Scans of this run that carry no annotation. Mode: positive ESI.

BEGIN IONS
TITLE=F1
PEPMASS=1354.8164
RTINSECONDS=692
297.2419 10
434.2666 6
452.2768 100
453.2803 21
903.5459 23
1354.8163 8
END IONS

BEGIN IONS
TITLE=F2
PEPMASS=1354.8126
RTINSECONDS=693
297.2424 10
434.2664 7
452.2770 100
453.2804 21
903.5460 23
1354.8169 9
END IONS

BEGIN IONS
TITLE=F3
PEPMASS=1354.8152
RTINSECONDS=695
297.2424 9
434.2664 7
452.2770 100
453.2804 21
903.5455 22
1354.8156 8
END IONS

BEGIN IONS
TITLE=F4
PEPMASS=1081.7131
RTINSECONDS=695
201.1230 69
234.1448 33
297.2424 21
316.1501 9
397.3058 100
401.2395 10
452.2770 35
630.4425 66
1081.7119 23
END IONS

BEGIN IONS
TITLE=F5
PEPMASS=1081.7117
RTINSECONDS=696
201.1230 71
234.1446 34
297.2421 21
316.1497 9
397.3056 100
401.2385 10
452.2766 36
630.4427 66
1081.7124 22
END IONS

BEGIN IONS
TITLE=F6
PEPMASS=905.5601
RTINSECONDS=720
76.0753 4
230.0784 4
299.2577 29
311.2573 49
454.2916 34
466.2914 100
905.5610 6
END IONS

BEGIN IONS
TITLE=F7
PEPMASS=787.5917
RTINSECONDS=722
84.0804 20
102.0908 10
165.1022 6
183.1123 9
201.1230 100
219.1336 24
319.2336 27
401.2388 10
787.5888 79
END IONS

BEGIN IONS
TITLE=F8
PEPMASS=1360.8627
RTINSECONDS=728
299.2578 9
436.2818 6
454.2920 100
907.5754 22
1360.8613 10
END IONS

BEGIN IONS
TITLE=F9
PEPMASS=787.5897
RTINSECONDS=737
84.0802 21
102.0908 11
165.1012 7
183.1123 9
201.1227 100
219.1334 23
319.2334 26
401.2394 9
451.3520 9
787.5863 80
END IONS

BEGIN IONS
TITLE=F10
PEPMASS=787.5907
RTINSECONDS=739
84.0801 19
102.0909 10
119.1181 4
165.1024 6
183.1116 8
201.1225 100
219.1329 20
319.2325 25
352.3206 4
401.2380 10
451.3522 7
469.3623 7
787.5866 75
END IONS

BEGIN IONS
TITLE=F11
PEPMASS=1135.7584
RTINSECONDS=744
183.1125 5
201.1228 19
223.2054 8
234.1442 36
316.1501 9
325.2731 24
423.3208 100
480.3075 30
623.4369 5
656.4575 47
1135.7568 28
END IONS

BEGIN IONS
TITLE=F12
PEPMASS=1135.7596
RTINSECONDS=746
183.1117 6
201.1226 17
223.2049 8
234.1439 35
316.1496 9
325.2727 21
423.3203 100
480.3072 32
623.4368 6
656.4576 47
1135.7573 28
END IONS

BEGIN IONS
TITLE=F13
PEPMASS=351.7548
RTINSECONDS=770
84.0804 32
102.0906 47
112.0383 5
165.1011 6
183.1120 5
201.1226 100
202.1261 8
234.1440 9
326.2371 11
END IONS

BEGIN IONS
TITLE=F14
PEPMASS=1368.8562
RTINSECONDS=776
596.3563 5
709.3696 31
711.3829 100
1366.8333 10
1368.8464 28
END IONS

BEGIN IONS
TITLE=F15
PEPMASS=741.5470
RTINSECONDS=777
84.0804 28
102.0909 12
119.1170 5
201.1228 100
223.2049 20
319.2339 21
741.5461 83
END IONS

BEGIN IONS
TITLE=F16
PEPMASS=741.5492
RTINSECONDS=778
84.0805 27
102.0913 12
165.1017 9
201.1232 100
223.2054 17
319.2343 20
324.2896 9
423.3215 13
741.5453 76
END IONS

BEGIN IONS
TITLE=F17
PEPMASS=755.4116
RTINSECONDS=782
84.0802 5
201.1228 23
241.0622 3
269.0593 5
314.0540 5
414.1567 7
755.4114 100
END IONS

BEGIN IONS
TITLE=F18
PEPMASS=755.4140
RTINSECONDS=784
84.0807 4
165.1021 3
201.1226 15
271.0623 4
314.0565 6
414.1561 9
640.3847 9
755.4110 100
END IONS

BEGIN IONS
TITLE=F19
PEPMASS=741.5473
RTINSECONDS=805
84.0805 27
102.0914 13
135.1161 4
201.1230 100
223.2061 19
319.2339 23
423.3236 16
741.5479 79
END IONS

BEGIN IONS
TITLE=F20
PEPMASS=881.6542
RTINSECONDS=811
84.0803 24
102.0909 5
165.1017 5
201.1225 58
219.1333 19
223.2052 8
423.3216 7
441.3308 100
END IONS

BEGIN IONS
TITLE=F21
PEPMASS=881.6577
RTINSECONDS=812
84.0801 22
102.0908 5
201.1224 55
219.1333 17
223.2048 8
423.3204 7
441.3305 100
END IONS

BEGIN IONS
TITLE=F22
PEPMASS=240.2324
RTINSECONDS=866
72.0440 24
83.0858 3
240.2319 100
END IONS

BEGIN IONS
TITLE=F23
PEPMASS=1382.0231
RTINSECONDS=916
156.0425 5
523.4728 47
549.4885 100
678.5062 7
704.5225 19
1380.0062 31
1382.0194 54
END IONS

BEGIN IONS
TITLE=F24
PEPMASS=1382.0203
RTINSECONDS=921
156.0420 5
523.4718 41
549.4878 100
704.5206 19
1380.0060 30
1382.0201 49
END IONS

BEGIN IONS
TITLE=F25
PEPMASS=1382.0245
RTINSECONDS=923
156.0422 5
523.4728 42
549.4880 100
678.5080 6
704.5218 21
1380.0044 30
1382.0181 46
END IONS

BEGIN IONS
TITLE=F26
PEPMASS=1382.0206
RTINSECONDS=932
156.0427 6
521.4572 4
523.4727 41
549.4877 100
678.5083 9
704.5227 23
1380.0052 31
1382.0193 54
END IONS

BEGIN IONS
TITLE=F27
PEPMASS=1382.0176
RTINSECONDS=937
156.0413 5
523.4713 47
535.4697 5
549.4868 100
678.5049 7
704.5200 19
1380.0048 25
1382.0182 48
END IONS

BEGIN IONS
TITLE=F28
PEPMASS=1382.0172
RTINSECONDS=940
156.0421 5
523.4724 46
535.4727 5
549.4882 100
678.5087 7
704.5225 23
1380.0033 28
1382.0182 51
END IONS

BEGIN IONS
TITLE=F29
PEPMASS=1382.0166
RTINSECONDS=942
156.0420 5
523.4720 49
549.4876 100
704.5224 20
1380.0062 29
1382.0198 55
END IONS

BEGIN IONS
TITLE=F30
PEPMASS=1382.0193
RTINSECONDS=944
156.0418 5
521.4555 5
523.4725 45
535.4713 4
549.4877 100
704.5220 19
1380.0005 25
1382.0168 49
END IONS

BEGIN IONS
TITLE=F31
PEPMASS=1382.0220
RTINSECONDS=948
156.0415 6
523.4717 50
535.4728 5
549.4880 100
678.5074 9
704.5222 19
1380.0057 24
1382.0193 56
END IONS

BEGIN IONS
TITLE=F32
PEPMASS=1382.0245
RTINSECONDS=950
156.0419 5
523.4738 55
535.4724 5
549.4887 100
678.5076 10
704.5234 19
1380.0087 25
1382.0215 57
END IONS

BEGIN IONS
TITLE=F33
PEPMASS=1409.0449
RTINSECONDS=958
549.4867 100
704.5219 19
END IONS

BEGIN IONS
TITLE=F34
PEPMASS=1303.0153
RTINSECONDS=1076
156.0413 5
549.4859 100
599.4979 24
613.5121 20
704.5204 30
1303.0095 60
END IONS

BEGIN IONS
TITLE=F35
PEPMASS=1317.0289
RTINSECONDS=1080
156.0416 4
549.4869 100
613.5138 22
704.5208 26
1317.0281 49
END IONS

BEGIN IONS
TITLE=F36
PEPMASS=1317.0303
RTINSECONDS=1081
549.4872 100
613.5148 24
704.5201 29
1317.0297 53
END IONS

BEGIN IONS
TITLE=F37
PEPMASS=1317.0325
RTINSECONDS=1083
549.4872 100
613.5132 21
704.5204 24
1317.0245 44
END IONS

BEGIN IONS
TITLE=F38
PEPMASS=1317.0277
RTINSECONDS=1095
156.0428 5
549.4879 100
613.5150 28
704.5228 31
1317.0315 60
END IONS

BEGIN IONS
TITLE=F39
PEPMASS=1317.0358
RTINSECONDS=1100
549.4884 100
613.5142 29
704.5224 30
1317.0302 51
END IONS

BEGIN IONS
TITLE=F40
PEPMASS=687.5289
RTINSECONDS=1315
95.0858 4
447.3189 43
547.4698 10
687.5262 100
END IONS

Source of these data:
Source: Tenacibaculum
Mass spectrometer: impact II
Run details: medium: agar; strain: Cn-5-1; extract: Wet
Data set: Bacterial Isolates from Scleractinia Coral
